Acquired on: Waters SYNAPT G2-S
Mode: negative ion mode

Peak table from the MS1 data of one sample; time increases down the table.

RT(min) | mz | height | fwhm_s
1.55 | 278.880 | 8.1e2 | 29
1.55 | 478.791 | 5.5e2 | 20
1.61 | 116.928 | 2.4e3 | 37
1.61 | 473.097 | 2.4e3 | 24
1.61 | 353.110 | 2.1e3 | 20
1.61 | 292.996 | 1.3e3 | 20
1.69 | 173.009 | 3.3e3 | 17
1.69 | 336.073 | 3.2e3 | 17
1.75 | 143.035 | 2.8e3 | 30
1.75 | 347.095 | 2.4e3 | 17
1.75 | 180.067 | 1.3e3 | 26
1.83 | 345.082 | 3.1e3 | 17
1.83 | 339.072 | 2.7e3 | 17
1.83 | 393.050 | 2.5e3 | 12
1.83 | 292.049 | 1.7e3 | 51
1.83 | 366.083 | 1.4e3 | 29
1.89 | 341.052 | 9.2e2 | 38
2.04 | 359.097 | 3.4e3 | 34
2.04 | 318.065 | 2.9e3 | 18
2.10 | 161.025 | 3.4e3 | 18
2.10 | 369.029 | 2.5e3 | 48
2.19 | 211.027 | 3.0e3 | 25
2.19 | 315.018 | 2.4e3 | 21
2.33 | 419.192 | 3.0e3 | 56
2.33 | 433.169 | 2.0e3 | 34
2.33 | 346.096 | 1.4e3 | 34
2.40 | 322.133 | 2.9e3 | 30
2.40 | 392.139 | 1.8e3 | 30
2.48 | 536.114 | 2.6e3 | 30
2.54 | 330.102 | 1.9e3 | 42
2.60 | 377.181 | 3.4e3 | 30
2.60 | 337.150 | 3.2e3 | 42
2.60 | 284.032 | 2.8e3 | 42
2.60 | 497.133 | 2.6e3 | 38
2.60 | 445.208 | 2.4e3 | 71
2.60 | 445.170 | 1.8e3 | 50
2.60 | 215.992 | 1.8e3 | 46
2.68 | 352.144 | 3.1e3 | 26
2.68 | 195.066 | 1.4e3 | 30
2.68 | 237.078 | 1.2e3 | 26
2.68 | 407.193 | 1.2e3 | 52
2.75 | 405.176 | 3.0e3 | 35
2.83 | 301.166 | 2.4e3 | 62
2.83 | 315.052 | 2.0e3 | 59
2.89 | 443.192 | 2.4e3 | 54
2.89 | 379.034 | 2.3e3 | 46
2.89 | 313.166 | 2.2e3 | 46
2.89 | 262.987 | 1.9e3 | 30
2.89 | 427.161 | 1.3e3 | 33
2.89 | 419.099 | 1.3e3 | 16
2.89 | 257.139 | 1.2e3 | 38
2.97 | 477.103 | 3.4e3 | 42
2.97 | 241.051 | 2.7e3 | 25
2.97 | 329.124 | 2.7e3 | 12
3.03 | 705.098 | 2.9e3 | 42
3.09 | 283.155 | 2.9e3 | 45
3.09 | 134.894 | 1.5e3 | 55
3.09 | 197.061 | 9.7e2 | 34
3.18 | 223.040 | 3.5e3 | 25
3.18 | 425.181 | 2.8e3 | 34
3.18 | 209.060 | 2.4e3 | 25
3.18 | 493.097 | 2.3e3 | 29
3.24 | 225.055 | 3.2e3 | 50
3.24 | 479.083 | 2.7e3 | 33
3.24 | 449.202 | 2.7e3 | 68
3.24 | 283.026 | 2.2e3 | 42
3.24 | 252.042 | 1.5e3 | 25
3.24 | 265.072 | 1.1e3 | 33
3.24 | 167.050 | 9.2e2 | 29
3.32 | 467.120 | 2.5e3 | 26
3.32 | 211.040 | 1.5e3 | 25
3.32 | 353.126 | 9.9e2 | 21
3.38 | 240.042 | 3.2e3 | 33
3.38 | 695.176 | 2.7e3 | 29
3.38 | 359.020 | 2.6e3 | 26
3.38 | 299.150 | 2.6e3 | 59
3.38 | 367.049 | 1.8e3 | 17
3.38 | 313.093 | 1.8e3 | 29
3.46 | 387.130 | 2.9e3 | 16
3.46 | 242.997 | 1.5e3 | 46
3.46 | 181.051 | 1.4e3 | 24
3.52 | 297.171 | 3.0e3 | 17
3.52 | 317.197 | 2.9e3 | 21
3.52 | 727.079 | 2.3e3 | 21
3.52 | 281.103 | 1.7e3 | 21
3.52 | 629.113 | 1.4e3 | 24
3.52 | 427.161 | 1.1e3 | 58
3.52 | 697.068 | 1.1e3 | 41
3.52 | 431.098 | 9.6e2 | 62
3.58 | 370.984 | 2.5e3 | 21
3.58 | 421.114 | 2.3e3 | 16
3.58 | 415.197 | 2.2e3 | 29
3.58 | 213.113 | 1.7e3 | 50
3.58 | 339.201 | 1.6e3 | 29
3.58 | 358.841 | 1.5e3 | 87
3.58 | 473.203 | 1.5e3 | 29
3.58 | 565.026 | 8.7e2 | 54
3.58 | 397.186 | 8.1e2 | 41
3.58 | 218.906 | 7.8e2 | 25
3.67 | 248.096 | 3.2e3 | 21
3.67 | 627.099 | 2.5e3 | 34
3.67 | 395.135 | 2.2e3 | 34
3.67 | 529.066 | 2.1e3 | 53
3.67 | 325.184 | 1.7e3 | 233
3.73 | 527.049 | 3.4e3 | 65
3.73 | 509.095 | 2.7e3 | 20
3.73 | 287.023 | 2.6e3 | 17
3.73 | 659.125 | 2.5e3 | 12
3.73 | 358.133 | 2.1e3 | 55
3.73 | 238.891 | 2.1e3 | 111
3.73 | 227.129 | 1.6e3 | 50
3.73 | 247.839 | 1.0e3 | 111
3.73 | 383.208 | 8.0e2 | 29
3.73 | 405.025 | 6.7e2 | 20
3.81 | 219.065 | 3.3e3 | 29
3.81 | 365.088 | 3.0e3 | 20
3.81 | 153.092 | 2.4e3 | 41
3.81 | 459.224 | 1.1e3 | 41
3.81 | 621.109 | 1.0e3 | 29
3.81 | 471.187 | 9.9e2 | 54
3.81 | 200.997 | 9.8e2 | 33
3.81 | 257.140 | 9.5e2 | 70
3.81 | 380.823 | 9.4e2 | 66
3.81 | 379.014 | 7.2e2 | 20
3.87 | 567.078 | 3.2e3 | 20
3.87 | 275.006 | 3.0e3 | 24
3.87 | 349.187 | 2.6e3 | 17
3.87 | 196.098 | 2.5e3 | 17
3.87 | 316.121 | 2.4e3 | 20
3.87 | 330.102 | 1.7e3 | 34
3.87 | 443.153 | 1.4e3 | 20
3.87 | 423.167 | 9.2e2 | 24
3.87 | 152.917 | 9.0e2 | 75
3.87 | 272.829 | 7.4e2 | 37
3.87 | 262.869 | 6.2e2 | 34
3.95 | 407.134 | 2.7e3 | 25
3.95 | 292.118 | 1.8e3 | 38
3.95 | 456.988 | 1.5e3 | 24
3.95 | 254.857 | 1.4e3 | 109
3.95 | 549.031 | 1.1e3 | 51
4.01 | 481.137 | 2.8e3 | 25
4.01 | 363.182 | 2.7e3 | 20
4.01 | 311.150 | 1.9e3 | 24
4.01 | 255.124 | 1.7e3 | 72
4.01 | 471.144 | 1.0e3 | 29
4.07 | 403.161 | 3.3e3 | 16
4.07 | 497.075 | 3.1e3 | 37
4.07 | 137.098 | 2.5e3 | 24
4.07 | 228.125 | 2.5e3 | 20
4.07 | 334.134 | 2.4e3 | 34
4.07 | 181.054 | 2.3e3 | 17
4.07 | 225.113 | 1.8e3 | 29
4.07 | 239.092 | 1.6e3 | 25
4.07 | 393.192 | 1.1e3 | 37
4.07 | 361.095 | 7.4e2 | 20
4.07 | 313.036 | 7.1e2 | 29
4.15 | 404.176 | 2.7e3 | 16
4.15 | 305.016 | 2.5e3 | 17
4.15 | 367.176 | 2.2e3 | 33
4.15 | 389.089 | 2.0e3 | 25
4.15 | 315.182 | 2.0e3 | 42
4.15 | 547.016 | 1.9e3 | 141
4.15 | 392.992 | 1.5e3 | 17
4.15 | 381.028 | 1.3e3 | 34
4.15 | 201.023 | 1.3e3 | 36
4.15 | 333.192 | 1.1e3 | 41
4.21 | 285.080 | 3.0e3 | 49
4.21 | 337.126 | 2.9e3 | 37
4.21 | 378.158 | 1.9e3 | 32
4.21 | 323.161 | 1.5e3 | 20
4.21 | 447.222 | 7.2e2 | 17
4.21 | 327.144 | 6.2e2 | 46
4.29 | 481.099 | 1.8e3 | 29
4.29 | 341.124 | 1.3e3 | 25
4.29 | 197.119 | 1.0e3 | 20
4.29 | 293.104 | 9.7e2 | 29
4.29 | 519.058 | 8.5e2 | 36
4.29 | 270.829 | 8.4e2 | 95
4.29 | 276.847 | 6.8e2 | 66
4.35 | 265.106 | 3.3e3 | 33
4.35 | 507.115 | 3.0e3 | 29
4.35 | 379.175 | 1.1e3 | 83
4.35 | 349.165 | 7.8e2 | 37
4.35 | 547.148 | 6.5e2 | 33
4.43 | 354.203 | 2.8e3 | 41
4.43 | 238.108 | 2.2e3 | 12
4.43 | 301.072 | 1.9e3 | 33
4.43 | 241.051 | 7.7e2 | 63
4.49 | 391.104 | 3.3e3 | 25
4.49 | 149.060 | 3.1e3 | 33
4.49 | 393.158 | 1.7e3 | 49
4.49 | 432.225 | 7.3e2 | 24
4.49 | 563.011 | 7.1e2 | 86
4.49 | 293.138 | 6.9e2 | 24
4.55 | 288.126 | 2.5e3 | 33
4.55 | 559.112 | 2.4e3 | 37
4.55 | 445.075 | 1.6e3 | 12
4.55 | 495.187 | 1.2e3 | 45
4.55 | 321.663 | 9.0e2 | 24
4.55 | 200.498 | 8.7e2 | 70
